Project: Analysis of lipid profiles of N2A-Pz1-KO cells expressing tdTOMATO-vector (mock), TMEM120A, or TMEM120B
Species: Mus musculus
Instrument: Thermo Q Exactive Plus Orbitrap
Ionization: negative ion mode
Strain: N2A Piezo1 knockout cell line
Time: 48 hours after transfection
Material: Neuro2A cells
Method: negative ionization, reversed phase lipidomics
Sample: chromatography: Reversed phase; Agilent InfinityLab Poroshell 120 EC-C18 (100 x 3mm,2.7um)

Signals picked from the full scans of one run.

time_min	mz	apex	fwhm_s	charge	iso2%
13.18	659.5128	1.3e5	7	-	-
13.18	384.3562	1.1e5	18	-	-
13.18	1337.3200	1.0e5	5	-	-
13.18	288.9948	9.8e4	25	-	-
13.18	1702.1187	9.8e4	11	-	-
13.18	1675.1009	7.5e4	6	-	-
13.19	772.5521	5.0e5	15	1	-
13.19	1494.0756	4.7e5	8	1	-
13.19	694.5039	3.7e5	12	1	-
13.19	1491.1134	3.4e5	5	1	-
13.19	761.5557	3.1e5	6	-	-
13.19	795.6488	1.9e5	8	-	-
13.19	827.5819	1.8e5	14	-	-
13.19	934.2984	1.5e5	17	-	-
13.19	293.1756	1.3e5	24	-	-
13.19	747.4995	1.1e5	17	-	-
13.19	694.4315	1.0e5	9	-	-
13.19	1516.0571	1.0e5	8	1	-
13.19	735.4655	8.2e4	8	-	-
13.19	1754.1424	7.3e4	8	-	-
13.21	1595.1058	4.8e5	12	-	-
13.21	1578.0921	2.4e5	6	1	-
13.21	634.4899	1.9e5	15	-	-
13.21	794.5932	1.1e5	11	-	-
13.21	1228.7543	9.4e4	8	-	-
13.22	425.3634	3.6e5	13	-	-
13.22	902.5869	3.1e5	17	-	-
13.22	544.4495	2.8e5	14	-	-
13.22	1542.0711	2.5e5	12	1	75
13.22	733.5395	2.4e5	8	-	-
13.22	1509.1001	1.9e5	3	-	-
13.22	1677.1157	1.9e5	7	-	-
13.22	801.5491	1.5e5	13	-	-
13.22	1518.0732	1.3e5	8	1	-
13.22	974.5989	1.3e5	19	-	-
13.22	738.4990	1.1e5	13	-	-
13.22	546.4466	1.0e5	9	-	-
13.22	508.4729	9.1e4	4	-	-
13.24	1493.1274	5.4e5	8	1	42
13.24	1619.1053	3.0e5	10	1	-
13.24	572.4724	2.4e5	8	-	-
13.24	742.3355	1.2e5	7	-	-
13.24	663.4794	1.2e5	11	-	-
13.24	788.9772	1.0e5	15	-	-
13.24	486.8975	9.9e4	35	-	-
13.24	687.4982	9.6e4	9	-	-
13.24	797.5541	9.1e4	8	-	-
13.24	661.4808	8.9e4	6	-	-
13.25	794.5403	4.2e5	12	-	-
13.25	764.6041	3.7e5	11	-	-
13.25	788.5842	2.0e5	9	-	-
13.25	412.2855	1.6e5	14	-	-
13.25	723.5381	1.2e5	9	-	-
13.25	473.2823	8.8e4	14	-	-
13.27	901.5836	5.4e5	15	-	-
13.27	860.5452	2.2e5	17	-	-
13.27	790.6107	1.9e5	3	-	-
13.27	720.5193	1.8e5	10	-	-
13.27	1528.1983	1.6e5	6	-	-
13.27	648.3879	1.4e5	12	-	-
13.27	892.5319	1.4e5	8	-	-
13.27	933.2871	9.9e4	8	-	-
13.27	545.4529	9.4e4	5	-	-
13.27	1646.1340	9.0e4	3	-	-
13.28	748.9493	5.2e5	12	1	-
13.28	954.5701	2.7e5	14	1	-
13.28	1114.7226	2.4e5	12	2	-
13.28	1507.0956	2.0e5	9	1	-
13.28	717.5259	1.9e5	12	-	-
13.28	632.3932	1.6e5	8	-	-
13.28	1679.1297	1.0e5	12	-	-
13.28	678.4730	1.0e5	9	-	-
13.28	995.5871	9.8e4	7	-	-
13.28	1496.1388	9.0e4	6	-	-
13.28	791.2656	8.5e4	5	-	-
13.29	633.4863	5.3e5	14	-	-
13.29	1596.1114	5.0e5	14	1	-
13.29	1604.1053	2.6e5	10	1	42
13.29	1129.2354	2.3e5	8	-	-
13.29	1014.8136	2.1e5	13	1	-
13.29	804.5681	1.8e5	12	-	-
13.29	1545.0908	1.4e5	15	-	-
13.29	516.3923	1.3e5	15	-	-
13.29	795.5401	1.2e5	10	-	-
13.29	1584.1185	7.3e4	7	-	-
13.29	204.9402	6.8e4	10	-	-
13.31	1127.7301	4.8e5	8	-	-
13.31	712.4932	3.9e5	21	-	-
13.31	662.4757	3.3e5	12	-	-
13.31	515.3888	2.1e5	27	-	-
13.31	1494.5043	1.7e5	6	-	-
13.31	233.1546	1.7e5	82	-	-
13.31	932.6230	1.1e5	10	2	-
13.31	1582.1610	1.0e5	9	-	-
13.31	575.4104	1.0e5	11	-	-
13.31	592.4341	6.7e4	7	-	-
13.32	763.6004	5.2e5	10	-	-
13.32	1621.1199	4.9e5	12	1	52
13.32	749.4508	4.6e5	7	2	-
13.32	716.5245	3.4e5	9	-	-
13.32	972.5917	3.0e5	13	-	-
13.32	769.2351	2.8e5	14	-	-
13.32	790.5128	2.1e5	10	-	-
13.32	759.5566	1.9e5	18	-	-
13.32	1568.0860	1.6e5	18	-	-
13.32	939.5974	1.2e5	7	-	-
13.32	786.5119	1.1e5	13	-	-
13.32	580.4942	1.1e5	6	-	-
13.32	1520.1449	1.1e5	4	-	-
13.32	763.4616	1.1e5	5	-	-
13.32	1510.1044	1.0e5	11	-	-
13.32	426.3668	1.0e5	9	-	-
13.32	619.4343	8.3e4	4	-	-
13.33	1624.1365	1.7e5	22	-	-
13.33	934.5811	1.4e5	13	-	-
13.33	352.3299	1.3e5	7	-	-
13.33	790.5022	1.1e5	7	-	-
13.33	1467.9056	1.0e5	10	-	-
13.33	467.4467	1.0e5	7	-	-
13.33	1645.1309	8.9e4	6	-	-
13.35	775.5989	6.0e5	12	1	-
13.35	877.5841	5.0e5	17	-	-
13.35	1128.2319	4.8e5	8	2	-
13.35	873.5888	4.6e5	17	1	-
13.35	713.4967	1.8e5	22	-	-
13.35	694.4678	1.8e5	10	-	-
13.35	483.3476	1.7e5	8	-	-
13.35	769.5193	1.4e5	16	-	-
13.35	284.2593	1.3e5	23	-	-
13.35	790.2416	1.2e5	8	-	-
13.36	852.6005	6.9e5	19	1	16
13.36	1235.8023	6.7e5	11	1	30
13.36	1464.8961	6.6e5	13	1	-
13.36	971.5878	5.1e5	12	-	-
13.36	748.5527	4.1e5	16	-	-
13.36	1630.1191	2.1e5	7	1	-
13.36	653.3736	1.4e5	17	-	-
13.36	1141.7411	1.3e5	8	-	-
13.36	860.5672	1.2e5	7	-	-
13.36	749.5159	1.2e5	5	-	-
13.36	714.4359	1.1e5	6	-	-
13.36	789.8535	1.0e5	11	-	-
13.37	761.9570	6.1e5	17	2	-
13.37	1546.1046	4.9e5	9	1	-
13.37	1218.7488	4.3e5	11	1	38
13.37	351.3266	4.3e5	10	-	-
13.37	650.4398	3.0e5	9	-	-
13.37	1572.1173	2.7e5	12	1	-
13.37	534.4885	1.3e5	10	-	-
13.37	1421.0459	1.2e5	7	-	-
13.39	792.5339	4.8e5	12	-	-
13.39	659.5016	4.8e5	15	1	-
13.39	1135.7216	2.6e5	20	1	-
13.39	980.5858	1.7e5	14	-	-
13.39	1577.1445	1.4e5	7	-	-
13.39	817.6206	1.2e5	7	-	-
13.39	973.5955	1.1e5	6	-	-
13.39	1535.1080	7.9e4	4	-	-
13.39	204.1471	7.4e4	4	-	-
13.40	922.5809	3.3e5	11	1	-
13.40	1598.1313	2.6e5	11	-	-
13.40	770.4980	2.1e5	13	-	-
13.40	1647.1447	1.8e5	12	1	-
13.40	1140.7371	1.4e5	7	-	-
13.40	874.3371	1.1e5	7	-	-
13.42	1574.1332	5.8e5	10	1	-
13.42	876.6360	5.3e5	13	-	-
13.42	596.5165	2.9e5	10	-	-
13.42	838.6206	2.0e5	19	-	-
13.42	240.9833	1.9e5	28	-	-
13.42	900.6359	1.7e5	11	1	-
13.42	844.5144	1.5e5	9	-	-
13.42	1448.0638	9.1e4	3	-	-
13.43	1261.8170	5.3e5	14	1	36
13.43	1536.1194	1.7e5	5	-	-
13.43	788.5818	1.6e5	8	-	-
13.43	651.4434	1.1e5	10	-	-
13.43	698.4412	1.1e5	9	-	-
13.43	794.5295	1.0e5	4	-	-
13.44	1599.1353	3.1e5	7	-	-
13.44	1446.0561	2.9e5	9	-	-
13.44	677.5051	2.6e5	14	-	-
13.44	1141.2396	2.2e5	8	-	-
13.44	742.5397	2.0e5	12	-	-
13.44	833.5729	1.6e5	13	-	-
13.44	880.5989	1.6e5	12	-	-
13.44	609.9019	1.1e5	22	-	-
13.44	656.5256	1.0e5	12	-	-
13.46	893.6259	5.4e5	7	1	-
13.46	829.5975	4.6e5	8	-	-
13.46	735.5552	4.2e5	14	-	-
13.46	1569.1783	3.4e5	7	1	46
13.46	877.6395	3.3e5	12	-	-
13.46	820.5531	3.1e5	27	-	-
13.46	816.5369	2.9e5	15	1	-
13.46	1543.1638	2.8e5	8	-	-
13.46	797.6063	2.6e5	7	-	-
13.46	439.3791	2.5e5	7	-	-
13.46	1496.0695	2.3e5	7	-	-
13.46	720.4831	2.3e5	11	-	-
13.46	1472.0699	2.2e5	12	-	-
13.46	755.9572	2.0e5	12	-	-
13.46	623.4808	1.9e5	6	-	-
13.46	1625.1485	1.8e5	14	-	-
13.46	1482.1122	1.6e5	5	-	-
13.46	849.3177	1.4e5	6	-	-
13.46	1381.2492	1.4e5	16	-	-
13.46	757.5026	1.2e5	10	-	-
13.46	297.2433	9.9e4	7	-	-
13.47	536.3562	6.2e5	10	1	-
13.47	535.3597	4.4e5	9	-	-
13.47	509.3376	4.0e5	7	-	-
13.47	846.3428	3.9e5	12	1	-
13.47	428.8735	3.6e5	41	-	-
13.47	904.6042	2.7e5	14	-	-
13.47	855.2472	2.7e5	11	-	-
13.47	948.5991	2.5e5	10	-	-
13.47	774.5380	2.4e5	16	-	-
13.47	567.3561	2.4e5	8	-	-
13.47	223.0283	2.3e5	12	-	-
13.47	749.5557	1.8e5	17	-	-
13.47	820.5891	1.8e5	15	-	-
13.47	865.3120	1.8e5	14	-	-
13.47	219.0274	1.6e5	7	-	-
13.47	828.2257	1.5e5	5	-	-
13.47	820.6087	1.4e5	12	-	-
13.47	592.3979	1.3e5	7	-	-
13.47	768.2937	1.3e5	8	-	-
13.47	946.1411	1.3e5	11	2	-
13.47	1378.2748	1.2e5	16	-	-
13.47	788.9772	1.1e5	7	-	-
13.47	921.6288	9.6e4	8	-	-
13.49	725.5136	7.0e5	13	1	-
13.49	822.5668	5.6e5	9	1	-
13.49	863.3331	5.6e5	9	1	-
13.49	796.5127	3.3e5	12	1	-
13.49	312.1718	2.7e5	14	-	-
13.49	587.3708	2.6e5	3	-	-
13.49	1161.7367	2.2e5	13	1	-
13.49	873.6386	2.2e5	8	1	-
13.49	586.3751	2.2e5	9	-	-
13.49	777.5683	2.2e5	9	-	-
13.49	218.0310	2.2e5	11	-	-
13.49	477.3714	2.1e5	8	-	-
13.49	1447.0602	2.1e5	9	-	-
13.49	1601.1506	1.8e5	14	-	-
13.49	928.6092	1.8e5	7	-	-
13.49	888.3529	1.7e5	12	-	-
13.49	899.6044	1.7e5	14	1	-
13.49	745.5202	1.6e5	7	-	-
13.49	545.3841	1.6e5	22	-	-
13.49	521.3594	1.6e5	6	-	-
13.49	783.5182	1.4e5	9	-	-
13.49	658.4086	1.2e5	13	-	-
13.49	751.5338	1.2e5	9	-	-
13.50	819.5522	6.7e5	12	-	-
13.50	816.2943	5.3e5	9	1	-
13.50	832.5698	3.8e5	10	-	-
13.50	621.5829	3.5e5	10	-	-
13.50	464.3346	3.5e5	6	-	-
13.50	834.5881	2.9e5	12	-	-
13.50	527.4312	2.8e5	11	-	-
13.50	787.5775	2.6e5	8	1	-
13.50	618.3779	2.4e5	6	-	-
13.50	750.5113	1.8e5	10	-	-
13.50	792.2503	1.8e5	4	-	-
13.50	736.5586	1.6e5	13	-	-
13.50	814.5265	1.5e5	6	-	-
13.50	608.3928	1.5e5	10	-	-
13.50	1341.8257	1.4e5	6	-	-
13.50	519.3637	1.1e5	5	-	-
13.51	694.2714	6.8e5	6	1	29
13.51	488.3790	3.8e5	9	-	-
13.51	879.5977	3.8e5	15	-	-
13.51	502.4191	3.8e5	11	-	-
13.51	1508.1277	2.7e5	11	1	-
13.51	886.5815	2.4e5	10	-	-
13.51	560.4628	2.3e5	9	-	-
13.51	878.6158	2.1e5	13	-	-
13.51	812.5845	1.8e5	11	-	-
13.51	426.8765	1.8e5	23	-	-
13.51	340.2030	1.8e5	11	-	-
13.51	562.3744	1.7e5	6	-	-
13.51	864.6362	1.6e5	16	-	-
13.51	949.6024	1.5e5	10	-	-
13.51	655.3894	1.5e5	9	-	-
13.51	842.5521	1.4e5	8	-	-
13.51	585.3785	1.3e5	3	-	-
13.51	422.3331	1.2e5	5	-	-
13.51	495.3631	9.6e4	5	-	-
13.53	828.5769	6.5e5	11	1	-
13.53	903.5987	5.4e5	10	-	-
13.53	780.2508	3.6e5	7	-	-
13.53	820.5121	3.5e5	9	1	-
13.53	721.2900	3.2e5	7	-	-
13.53	845.6041	3.1e5	12	-	-
13.53	854.2687	3.0e5	15	-	-
13.53	337.2359	2.8e5	26	-	-
13.53	807.2691	2.6e5	7	-	-
13.53	326.1875	2.6e5	22	-	-
13.53	791.5350	2.5e5	3	-	-
13.53	1497.0738	2.5e5	8	-	-
13.53	580.3636	2.4e5	7	2	-
13.53	1522.0852	2.3e5	7	-	-
13.53	871.6184	2.3e5	9	-	-
13.53	1600.1458	2.2e5	14	-	-
13.53	870.5299	2.2e5	7	-	-
13.53	1534.1421	2.1e5	9	1	-
13.53	375.3034	1.6e5	6	-	-
13.53	573.4658	1.3e5	13	-	-
13.53	905.6119	1.3e5	7	-	-
13.53	1529.1876	1.1e5	4	-	-
13.54	692.4520	5.4e5	11	1	-
13.54	648.4971	4.7e5	7	1	-
13.54	792.5401	4.5e5	5	-	-
13.54	800.5837	4.1e5	21	1	-
13.54	779.5927	3.7e5	8	-	-
13.54	736.4778	3.7e5	13	-	-
13.54	752.5400	3.5e5	7	1	-
13.54	728.5335	2.7e5	7	-	-
13.54	835.5912	2.1e5	10	-	-
13.54	869.6040	2.0e5	8	-	-
13.54	435.3147	1.8e5	6	-	-
13.54	902.6515	1.5e5	10	-	-
13.54	531.4658	1.4e5	5	-	-
13.54	926.6504	1.3e5	8	-	-
13.54	1249.8174	1.3e5	5	-	-
13.55	895.6133	6.9e5	13	1	-
13.55	297.1528	5.5e5	12	-	-
13.55	421.3297	5.3e5	9	-	-
13.55	703.5208	2.5e5	4	-	-
13.55	401.3442	2.1e5	9	-	-
13.55	836.3146	1.9e5	9	-	-
13.55	780.3331	1.8e5	9	-	-
13.55	486.8974	1.0e5	11	-	-
13.57	824.5823	5.7e5	13	1	-
13.57	393.3736	4.7e5	20	1	-
13.57	846.5302	4.7e5	7	1	-
13.57	762.5684	3.8e5	10	1	-
13.57	838.6000	3.2e5	8	1	-
13.57	1498.0851	3.1e5	7	1	-
13.57	558.4848	2.5e5	7	-	-
13.57	1473.0746	2.2e5	10	-	-
13.57	699.4793	2.0e5	8	-	-
13.57	1545.1803	1.6e5	7	-	-
13.57	379.3580	1.5e5	19	-	-
13.57	912.5969	1.4e5	9	-	-
13.57	1449.0755	1.3e5	4	-	-
13.58	555.5107	5.6e5	9	1	-
13.58	952.2905	5.5e5	9	-	-
13.58	1510.1435	4.0e5	7	1	-
13.58	924.5968	3.8e5	12	1	-
13.58	1551.1400	3.0e5	8	-	-
13.58	1523.0882	2.2e5	7	-	-
13.58	401.3191	2.0e5	5	-	-
13.58	445.3511	1.8e5	11	-	-
13.58	467.2437	1.5e5	20	-	-
13.58	1137.7363	1.3e5	7	-	-
13.58	1482.0912	1.3e5	4	-	-
13.59	727.5290	6.7e5	16	-	-
13.59	934.6385	4.8e5	6	1	-
13.59	1526.1371	3.8e5	5	1	43
13.59	779.5666	3.7e5	8	-	-
13.59	920.6249	3.4e5	11	-	-
13.59	447.3454	3.2e5	8	-	-
13.59	718.5230	2.4e5	10	-	-
13.59	1586.1936	2.4e5	3	-	-
13.59	488.8945	2.0e5	20	-	-
13.59	962.3321	1.9e5	7	-	-
13.59	490.8915	1.9e5	27	-	-
13.59	770.5304	1.7e5	4	-	-
13.59	1560.1541	1.6e5	7	1	-
13.59	822.5284	1.5e5	5	-	-
13.59	427.3599	1.4e5	7	-	-
13.59	1626.1577	1.2e5	15	-	-
13.61	430.8706	2.6e5	37	-	-
13.61	1129.7454	2.5e5	9	2	-
13.61	578.3462	1.3e5	8	-	-
13.61	432.8677	1.2e5	7	-	-
13.61	948.6582	1.1e5	6	-	-
13.62	1173.7620	7.0e5	14	-	-
13.62	239.0596	4.6e5	21	-	-
13.62	792.5446	4.3e5	4	-	-
13.62	851.6039	3.9e5	8	-	-
13.62	591.5717	2.3e5	15	1	-
13.62	884.6031	1.9e5	6	-	-
13.62	240.9833	1.8e5	11	-	-
13.62	1098.9080	1.5e5	5	-	-
13.64	1142.7531	6.5e5	7	1	20
13.64	764.5831	4.3e5	25	-	-
13.64	1576.1501	4.3e5	7	1	-
13.64	786.6124	3.6e5	11	-	-
13.64	1163.7522	2.6e5	14	1	-
13.64	471.3667	1.9e5	9	-	-
13.64	259.9992	1.6e5	8	-	-
13.64	1474.0855	1.6e5	7	1	-
13.64	239.1288	1.2e5	24	-	-
13.65	287.9941	6.0e5	78	-	-
13.65	1536.1573	5.5e5	8	1	49
13.65	1612.2062	5.1e5	7	1	-
